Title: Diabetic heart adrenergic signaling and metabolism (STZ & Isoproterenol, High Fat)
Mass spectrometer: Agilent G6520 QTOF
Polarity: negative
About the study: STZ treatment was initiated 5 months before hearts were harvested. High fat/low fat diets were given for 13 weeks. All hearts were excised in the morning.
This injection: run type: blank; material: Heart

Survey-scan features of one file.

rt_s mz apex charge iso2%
279 864.544 1.1e4 1 -
280 335.208 1.7e4 1 -
280 213.138 9.5e3 1 -
281 157.114 7.1e4 1 -
282 203.072 2.4e5 1 -
282 135.023 4.1e4 1 -
282 313.224 1.2e4 - -
282 167.096 1.2e4 1 -
282 225.053 8.6e3 1 -
282 242.075 8.1e3 - -
283 241.075 3.5e4 - -
283 261.028 1.2e4 - -
285 230.001 3.8e4 1 7
285 221.071 1.4e4 - -
285 150.047 8.1e3 - -
286 429.283 2.3e4 1 8
286 187.123 1.4e4 1 -
286 415.339 7.0e3 1 -
290 481.261 1.6e4 1 -
290 181.981 1.2e4 1 6
291 165.081 5.6e4 1 -
292 121.095 6.8e3 1 -
293 385.152 1.8e4 1 -
295 498.269 2.7e4 1 12
295 159.093 1.4e4 1 -
296 292.082 2.0e4 1 -
297 866.538 1.0e4 1 -
297 387.167 8.8e3 1 -
298 129.048 1.8e5 - -
298 148.035 1.3e4 1 -
298 1050.021 1.2e4 1 -
299 197.057 8.8e3 1 -
300 143.099 7.1e4 1 1
304 449.236 2.4e4 1 8
305 137.016 3.8e5 1 1
305 175.033 1.1e4 1 -
314 982.957 2.4e4 1 4
314 843.526 1.8e4 1 -
316 141.083 1.0e4 - -
316 145.078 7.4e3 - -
